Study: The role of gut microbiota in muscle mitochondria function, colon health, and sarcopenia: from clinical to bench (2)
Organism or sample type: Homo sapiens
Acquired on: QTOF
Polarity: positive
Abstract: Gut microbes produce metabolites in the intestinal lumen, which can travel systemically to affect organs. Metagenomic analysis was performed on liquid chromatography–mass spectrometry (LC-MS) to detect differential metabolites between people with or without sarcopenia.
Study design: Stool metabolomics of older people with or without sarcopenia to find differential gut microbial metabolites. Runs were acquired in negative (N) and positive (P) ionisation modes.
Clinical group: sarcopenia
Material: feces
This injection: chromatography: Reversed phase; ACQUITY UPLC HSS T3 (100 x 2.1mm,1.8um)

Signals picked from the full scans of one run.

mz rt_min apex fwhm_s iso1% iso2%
121.1 0.16 2.2e4 34 - -
922.0 0.17 3.3e5 13 - -
922.0 0.35 3.3e5 17 - -
923.0 0.41 4.2e4 12 - -
923.0 0.52 4.3e4 12 - -
143.0 0.67 2.0e3 2 - -
327.9 0.68 3.0e3 2 - -
279.0 0.69 2.0e4 4 13 21
616.9 0.69 2.2e3 2 38 -
139.9 0.69 2.0e3 3 - -
376.9 0.70 2.8e4 3 14 26
463.0 0.70 2.7e3 4 24 -
136.9 0.71 3.0e4 3 1 10
474.9 0.71 6.0e3 3 16 -
572.9 0.71 4.0e3 2 24 -
223.0 0.71 3.5e3 3 - -
476.9 0.71 2.2e3 3 21 -
332.9 0.71 1.5e4 2 4 22
234.9 0.71 1.1e4 3 4 21
528.8 0.71 2.9e3 2 - -
626.8 0.71 2.2e3 2 - -
146.2 0.73 3.3e3 2 - -
296.1 0.74 2.1e3 2 - -
376.9 0.77 1.2e4 2 - -
145.2 0.77 8.6e3 2 - -
392.9 0.77 4.3e3 3 9 20
378.9 0.77 3.6e3 3 - -
474.9 0.78 2.4e3 2 - -
136.9 0.79 8.1e3 3 - -
332.9 0.79 4.8e3 2 - -
234.9 0.79 3.7e3 2 - -
198.1 0.81 2.7e3 2 - -
104.1 0.81 1.9e5 2 4 -
203.1 0.81 2.7e4 4 5 4
235.2 0.81 3.4e3 2 - -
247.2 0.82 4.2e3 2 - -
182.1 0.82 3.9e3 2 - -
265.1 0.82 3.7e3 3 - -
122.1 0.82 3.5e3 3 - -
294.0 0.82 2.9e3 2 - -
124.0 0.82 2.1e3 1 - -
170.1 0.82 2.0e3 2 - -
146.1 0.83 4.9e4 1 2 1
165.1 0.83 3.4e4 3 5 -
179.1 0.83 8.9e3 3 8 -
188.2 0.83 6.3e3 2 - -
101.1 0.83 5.1e3 2 - -
130.1 0.83 3.1e3 2 11 -
144.1 0.83 2.9e3 2 - -
124.0 0.83 2.2e3 2 - -
116.1 0.83 2.1e3 2 - -
160.1 0.84 4.7e5 2 5 -
146.1 0.84 4.9e4 2 4 1
230.2 0.84 3.4e4 1 9 -
118.1 0.84 8.0e3 3 - -
173.2 0.84 5.4e3 1 14 10
187.2 0.84 3.4e3 2 - -
145.1 0.85 7.5e3 3 - -
130.1 0.85 5.7e3 1 6 25
229.2 0.85 2.2e3 2 - -
203.1 0.86 4.1e3 2 - -
72.1 0.87 1.7e4 4 - -
146.2 0.88 1.0e5 3 5 -
129.1 0.88 1.2e4 3 - -
112.1 0.88 5.3e3 3 - -
137.0 0.88 2.1e3 3 - -
84.1 0.89 3.4e3 6 - -
401.0 0.89 3.3e3 3 28 29
129.5 0.89 2.4e3 5 - -
117.0 0.89 2.0e3 5 - -
239.0 0.90 1.3e5 5 13 17
161.0 0.90 4.1e4 5 11 11
381.0 0.90 2.8e4 3 25 23
397.0 0.90 1.5e4 3 17 13
319.0 0.90 1.2e4 3 14 14
303.0 0.90 7.7e3 3 33 -
82.5 0.90 5.9e3 7 - -
335.0 0.90 5.2e3 3 10 11
413.0 0.90 3.8e3 3 - -
305.0 0.90 2.8e3 3 20 21
255.0 0.91 1.2e5 5 4 5
177.0 0.91 8.5e4 5 2 -
99.0 0.91 1.7e4 5 - -
86.1 0.91 1.5e4 3 - -
90.0 0.91 1.4e4 7 - -
129.0 0.91 1.0e4 7 - -
145.2 0.91 9.6e3 3 - -
91.0 0.91 3.7e3 4 - -
131.2 0.91 3.2e3 4 - -
130.0 0.91 3.1e3 7 - -
83.0 0.91 2.3e3 6 - -
188.2 0.91 4.6e4 3 6 -
121.5 0.91 4.5e3 7 - -
171.1 0.91 2.7e3 4 - -
158.2 0.91 2.5e3 4 - -
90.5 0.91 2.3e3 7 - -
202.2 0.92 7.5e3 4 - -
259.0 0.92 3.2e3 5 - -
287.2 0.92 3.2e3 5 15 -
101.0 0.93 3.5e3 14 - -
